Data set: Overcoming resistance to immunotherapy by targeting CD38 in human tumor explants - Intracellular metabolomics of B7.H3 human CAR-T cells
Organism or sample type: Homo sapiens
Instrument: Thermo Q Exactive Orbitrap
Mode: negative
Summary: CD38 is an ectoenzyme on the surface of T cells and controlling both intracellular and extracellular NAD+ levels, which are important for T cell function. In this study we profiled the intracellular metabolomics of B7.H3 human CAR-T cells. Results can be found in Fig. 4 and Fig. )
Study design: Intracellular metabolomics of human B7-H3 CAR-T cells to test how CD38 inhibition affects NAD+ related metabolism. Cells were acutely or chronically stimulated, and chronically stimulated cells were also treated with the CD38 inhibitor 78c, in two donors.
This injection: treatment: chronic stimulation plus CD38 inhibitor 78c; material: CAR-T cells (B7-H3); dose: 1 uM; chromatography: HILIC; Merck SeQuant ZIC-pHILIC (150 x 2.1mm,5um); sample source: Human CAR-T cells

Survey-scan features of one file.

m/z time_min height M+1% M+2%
308.953 11.98 2.0e5 - -
307.957 11.98 1.7e5 - -
264.946 12.00 1.4e6 - -
281.960 12.00 1.3e6 - -
300.913 12.00 1.1e6 - -
482.960 12.00 1.1e6 12 -
203.983 12.00 4.9e5 - -
313.949 12.00 4.9e5 - -
191.965 12.00 3.8e5 - -
120.977 12.00 3.6e5 - -
263.950 12.00 3.6e5 - -
454.871 12.00 2.9e5 - -
322.949 12.00 2.5e5 - -
261.005 12.00 2.3e5 - -
342.923 12.00 2.2e5 - -
235.972 12.00 2.1e5 - -
277.000 12.00 2.0e5 - -
384.988 12.00 1.7e5 - -
88.991 12.02 8.5e5 - -
347.920 12.02 8.1e5 - -
202.941 12.02 6.2e5 - -
402.925 12.02 3.6e5 - -
236.968 12.02 3.5e5 - -
149.954 12.02 3.4e5 - -
216.939 12.02 2.3e5 - -
410.934 12.02 2.2e5 - -
393.923 12.02 2.0e5 - -
144.945 12.02 1.9e5 - -
498.877 12.02 1.9e5 - -
128.980 12.02 1.8e5 - -
504.929 12.02 1.8e5 - -
312.942 12.04 1.4e6 - -
138.987 12.04 1.2e6 - -
271.938 12.04 1.1e6 - -
199.953 12.04 2.8e5 - -
306.925 12.04 2.3e5 - -
440.894 12.04 2.0e5 - -
89.010 12.04 1.8e5 - -
328.916 12.04 1.7e5 - -
96.977 12.06 9.3e5 - -
211.971 12.06 9.3e5 - -
424.919 12.06 7.6e5 13 -
391.927 12.06 5.6e5 - -
384.937 12.06 2.9e5 - -
536.898 12.06 2.6e5 - -
126.944 12.06 2.1e5 - -
444.904 12.08 1.1e6 27 28
426.893 12.08 5.1e5 - -
648.876 12.08 4.1e5 - -
137.991 12.08 3.0e5 - -
88.992 12.08 2.6e5 - -
664.849 12.08 2.1e5 - -
392.923 12.10 9.3e5 - -
391.032 12.10 7.0e5 16 -
470.900 12.10 6.5e5 31 16
443.907 12.10 2.9e5 - -
522.880 12.10 1.9e5 - -
390.036 12.10 1.9e5 - -
334.924 12.10 1.7e5 - -
201.968 12.10 1.7e5 - -
95.980 12.12 1.3e6 - -
197.957 12.12 5.6e5 - -
469.904 12.12 3.3e5 - -
442.017 12.12 3.2e5 - -
370.898 12.12 1.9e5 - -
288.936 12.12 1.8e5 - -
244.929 12.12 1.7e5 - -
150.962 12.14 3.6e5 - -
216.934 12.14 1.8e5 - -
204.999 12.16 8.2e5 8 -
185.009 12.16 1.9e5 - -
208.937 12.18 2.9e5 - -
203.019 12.18 1.6e5 - -
118.942 12.20 5.9e5 - -
351.037 12.20 3.9e5 - -
218.944 12.20 1.8e5 - -
203.056 12.20 1.7e5 - -
217.035 12.22 1.3e6 10 -
293.051 12.22 1.3e6 12 -
133.014 12.22 1.2e6 5 -
272.041 12.22 1.1e6 12 -
390.981 12.22 1.0e6 16 7
138.970 12.22 7.7e5 - -
99.009 12.22 5.8e5 - -
262.953 12.22 5.2e5 - -
340.930 12.22 4.5e5 - -
275.040 12.22 4.4e5 12 -
140.983 12.22 3.4e5 - -
216.909 12.22 3.4e5 - -
252.914 12.22 2.9e5 - -
231.014 12.22 2.7e5 - -
125.024 12.22 2.0e5 - -
158.934 12.24 1.8e5 - -
293.997 12.28 1.2e6 - -
338.988 12.28 3.1e5 - -
123.902 12.28 2.2e5 - -
450.948 12.30 8.8e5 18 10
233.030 12.30 6.0e5 - -
481.977 12.30 4.1e5 - -
85.029 12.30 2.5e5 - -
87.009 12.31 7.5e5 - -
449.951 12.31 2.3e5 - -
170.993 12.33 9.1e5 - -
140.983 12.33 2.8e5 - -
251.469 12.33 1.6e5 - -
127.003 12.37 6.9e5 - -
318.046 12.37 1.7e5 - -
207.014 12.39 1.1e6 7 5
387.057 12.39 7.0e5 16 -
115.003 12.39 2.9e5 - -
205.035 12.39 1.8e5 - -
310.988 12.43 1.2e6 6 5
215.019 12.43 2.5e5 - -
177.004 12.45 8.0e5 - -
388.965 12.45 7.0e5 16 -
280.977 12.45 4.2e5 - -
309.992 12.45 3.4e5 - -
361.052 12.45 2.5e5 - -
387.969 12.45 2.0e5 - -
289.067 12.45 1.7e5 - -
163.025 12.47 1.1e6 6 -
335.062 12.47 4.4e5 - -
360.068 12.47 2.1e5 - -
229.035 12.47 2.0e5 - -
343.030 12.47 1.8e5 - -
277.020 12.47 1.8e5 - -
145.014 12.49 4.3e5 - -
358.955 12.49 3.3e5 - -
181.014 12.49 3.1e5 - -
381.048 12.51 9.0e5 11 -
259.045 12.51 7.6e5 - -
277.056 12.51 6.3e5 12 -
365.036 12.51 6.1e5 12 -
199.024 12.51 2.3e5 - -
201.040 12.51 2.2e5 - -
380.052 12.51 2.0e5 - -
241.035 12.51 1.7e5 - -
337.041 12.53 5.0e5 13 10
169.014 12.53 2.9e5 - -
247.045 12.53 1.7e5 - -
131.082 12.55 6.9e5 - -
453.088 12.55 2.8e5 - -
389.985 12.55 2.4e5 - -
245.030 12.55 2.1e5 - -
391.051 12.55 2.0e5 - -
468.958 12.55 1.9e5 - -
307.030 12.57 2.1e5 - -
142.998 12.59 3.3e5 - -
363.037 12.61 3.8e5 - -
382.063 12.61 3.0e5 - -
206.030 12.61 2.0e5 - -
197.009 12.61 1.9e5 - -
449.057 12.61 1.7e5 - -
164.056 12.63 2.5e5 - -
124.988 12.63 2.3e5 - -
331.030 12.65 7.0e5 14 -
358.041 12.67 4.0e5 17 -
208.934 12.67 3.4e5 - -
349.041 12.67 2.9e5 - -
273.025 12.67 2.7e5 - -
247.009 12.67 2.2e5 - -
170.997 12.67 2.2e5 - -
263.040 12.67 1.9e5 - -
303.035 12.71 2.6e5 - -
291.035 12.73 3.0e5 - -
135.945 12.73 2.7e5 - -
161.009 12.75 3.0e5 - -
354.960 12.75 2.3e5 - -
301.020 12.77 2.2e5 - -
318.023 12.77 2.0e5 - -
276.982 12.77 1.9e5 - -
194.905 12.79 1.4e6 - -
246.991 12.79 6.3e5 11 -
272.883 12.79 5.9e5 - -
154.965 12.79 4.2e5 - -
292.891 12.79 3.1e5 - -
194.939 12.79 2.5e5 - -
195.905 12.79 2.3e5 - -
182.993 12.81 2.4e5 - -
361.041 12.83 1.9e5 - -
359.025 12.85 1.0e6 14 -
281.052 12.85 5.6e5 - -
185.009 12.85 1.9e5 - -
357.010 12.87 6.7e5 14 -
115.999 12.87 2.4e5 - -
201.004 12.87 2.1e5 - -
307.064 12.89 3.6e5 - -
289.020 12.89 2.4e5 - -
238.967 12.95 3.1e5 - -
134.993 12.95 1.8e5 - -
521.983 12.99 3.5e5 11 -
116.978 12.99 2.0e5 - -
543.950 12.99 1.8e5 24 20
178.957 13.03 1.6e5 - -
116.986 13.07 1.7e5 - -
138.965 13.09 2.7e5 - -
256.955 13.09 1.7e5 - -
94.993 13.11 1.7e5 - -
381.031 13.17 4.5e5 14 -
94.993 13.25 1.7e5 - -
446.903 13.27 1.8e5 - -
166.054 13.29 5.7e5 - -
361.041 13.30 5.0e5 13 -
240.053 13.32 4.5e5 - -
149.027 13.32 2.1e5 - -
96.977 13.34 6.0e5 - -
159.030 13.38 8.2e5 8 -
321.046 13.38 3.7e5 14 -
231.014 13.40 1.1e6 8 -
95.980 13.40 8.7e5 - -
187.996 13.40 2.1e5 - -
213.004 13.42 1.8e5 - -
240.870 13.44 1.7e5 - -
204.999 13.46 8.5e5 6 -
288.949 13.46 4.6e5 - -
99.009 13.46 3.9e5 - -
245.030 13.46 1.7e5 - -
161.009 13.54 8.1e5 6 -
210.972 13.54 2.5e5 - -
124.988 13.56 9.0e5 5 -
303.035 13.56 2.2e5 - -
366.927 13.56 1.9e5 19 -
185.009 13.58 2.7e5 - -
145.098 13.60 3.3e5 - -
153.112 13.64 1.4e6 - -
313.004 13.64 5.7e5 - -
327.077 13.64 4.0e5 9 -
277.020 13.64 3.9e5 - -
103.003 13.64 2.2e5 - -
217.035 13.66 6.6e5 9 -
233.030 13.68 4.8e5 9 -
320.062 13.72 1.1e6 14 -
302.051 13.74 4.8e5 15 -
145.014 13.76 8.2e5 4 -
292.977 13.76 7.9e5 6 -
370.955 13.76 7.4e5 14 6
115.003 13.76 5.3e5 - -
291.981 13.76 2.4e5 - -
369.959 13.76 1.9e5 - -
117.019 13.78 3.0e5 - -
319.030 13.82 2.1e5 - -
198.988 13.86 3.6e5 - -
335.025 13.92 1.7e5 - -
390.981 13.98 3.9e5 - -
192.069 13.98 2.4e5 - -
289.020 14.07 4.5e5 13 -
163.025 14.07 2.1e5 - -
275.040 14.07 1.7e5 - -
231.014 14.11 1.1e6 9 -
138.093 14.11 6.7e5 - -
131.082 14.11 4.7e5 - -
187.071 14.11 1.8e5 - -
205.094 14.13 6.0e5 - -
333.046 14.13 5.5e5 15 -
195.086 14.13 3.2e5 - -
182.109 14.13 2.6e5 - -
245.087 14.13 2.3e5 - -
237.124 14.15 6.9e5 - -
155.947 14.15 2.4e5 - -
169.098 14.15 1.7e5 - -
259.920 14.29 1.7e5 - -
259.009 14.35 5.4e5 13 -
187.024 14.35 1.7e5 - -
273.025 14.37 2.6e5 - -
94.993 14.39 3.0e5 - -
95.980 14.41 8.4e5 - -
302.928 14.41 1.6e5 - -
173.009 14.49 5.8e5 8 -
280.902 14.55 2.1e5 - -
236.105 14.55 1.7e5 - -
387.020 14.57 2.9e5 18 -
379.052 14.57 2.2e5 - -
94.993 14.59 3.0e5 - -
258.920 14.61 9.5e5 - -
196.976 14.63 5.4e5 - -
270.888 14.69 3.4e5 - -
274.880 14.71 6.3e5 - -
428.838 14.71 3.3e5 35 -
94.993 14.71 2.9e5 - -
192.911 14.73 8.0e5 - -
196.903 14.73 7.0e5 - -
276.931 14.73 5.4e5 - -
257.924 14.73 2.6e5 - -
196.910 14.79 2.2e5 - -
271.009 14.79 2.0e5 - -
117.928 14.79 1.9e5 - -
358.880 14.81 2.6e5 - -
299.004 14.87 3.7e5 11 -
149.009 14.88 8.2e5 - -
227.019 14.90 1.8e5 - -
118.998 14.92 1.7e5 - -
164.984 14.96 2.1e5 - -
112.937 15.02 6.7e5 - -
331.030 15.16 2.0e5 20 -
257.030 15.20 1.7e5 - -
299.062 15.22 2.2e5 - -
94.993 15.30 3.6e5 - -
335.902 15.30 2.2e5 - -
336.898 15.34 8.2e5 24 15
242.961 15.34 3.4e5 - -
380.905 15.40 1.8e5 - -
406.902 15.44 1.2e6 - -
170.997 15.44 3.6e5 - -
260.873 15.44 3.4e5 - -
318.858 15.44 1.8e5 - -
282.855 15.44 1.7e5 - -
135.945 15.46 9.7e5 - -
95.980 15.46 8.0e5 - -
396.865 15.48 2.9e5 - -
474.842 15.50 3.3e5 34 26
414.876 15.54 2.8e5 - -
484.879 15.70 5.1e5 - -
100.985 15.72 7.7e5 - -
407.902 15.72 2.5e5 - -
95.980 15.78 7.6e5 - -
137.940 15.78 3.6e5 - -
135.945 15.80 9.1e5 - -
562.857 15.80 2.1e5 - -
96.977 15.84 5.2e5 - -
310.902 15.98 4.9e5 - -
411.089 15.98 3.0e5 - -
135.945 16.00 8.8e5 - -
467.141 16.00 2.4e5 - -
292.891 16.04 4.9e5 - -
370.869 16.04 2.1e5 - -
95.980 16.14 8.3e5 - -
96.977 16.14 4.8e5 - -
94.993 16.16 4.3e5 - -
95.980 16.22 7.1e5 - -
200.986 16.26 2.3e5 - -
95.980 16.40 7.5e5 - -
286.911 16.40 2.7e5 - -
96.977 16.42 5.5e5 - -
94.993 16.42 4.6e5 - -
156.908 16.44 1.9e5 - -
314.886 16.54 2.4e5 23 -
100.985 16.56 9.1e5 - -
95.980 16.56 7.2e5 - -
328.925 16.56 6.0e5 - -
208.934 16.56 5.5e5 - -
250.947 16.56 3.9e5 - -
220.936 16.56 2.8e5 - -
210.931 16.58 2.3e5 - -
96.977 16.70 4.6e5 - -
100.985 16.78 9.4e5 - -
354.878 16.78 1.9e5 - -
95.980 16.92 7.3e5 - -
320.895 16.92 3.7e5 - -
94.993 17.06 4.5e5 - -
95.980 17.12 7.5e5 - -
154.959 17.12 2.4e5 - -
254.919 17.12 2.0e5 - -
313.931 17.18 4.0e5 - -
233.924 17.18 3.1e5 - -
234.921 17.18 2.4e5 - -
235.953 17.18 1.7e5 - -
94.993 17.20 5.1e5 - -
173.957 17.26 7.9e5 15 -
116.928 17.26 6.0e5 - -
174.954 17.26 5.6e5 - -
239.140 17.26 2.1e5 - -
116.959 17.26 2.0e5 - -
281.150 17.26 1.8e5 - -
156.944 17.26 1.6e5 - -
204.913 17.28 2.4e5 - -
246.929 17.44 1.9e5 - -
95.980 17.46 6.9e5 - -
244.905 17.48 3.7e5 - -
163.072 17.54 2.9e5 - -
746.746 17.56 1.8e5 - -
620.785 17.56 1.7e5 - -
194.952 17.56 1.7e5 - -
640.780 17.58 2.0e5 - -
673.768 17.60 1.8e5 - -
134.985 17.60 1.7e5 - -
944.358 17.64 2.9e5 - -
895.705 17.64 2.9e5 - -
331.893 17.64 2.6e5 - -
120.972 17.64 2.5e5 - -
178.934 17.64 1.6e5 - -
310.877 17.66 4.1e5 - -
878.712 17.66 2.9e5 - -
767.751 17.66 2.0e5 - -
162.966 17.70 8.6e5 - -
180.926 17.70 5.9e5 - -
100.982 17.70 3.6e5 - -
246.897 17.72 5.0e5 - -
230.947 17.73 3.9e5 - -
684.110 17.75 6.8e5 - -
286.890 17.75 6.8e5 - -
392.854 17.75 5.5e5 - -
208.954 17.75 4.3e5 - -
352.862 17.75 3.7e5 - -
372.893 17.75 3.5e5 - -
825.061 17.77 1.0e6 - -
124.971 17.77 7.2e5 - -
167.960 17.77 7.1e5 - -
825.395 17.77 7.0e5 - -
417.861 17.77 6.0e5 - -
667.283 17.77 5.8e5 - -
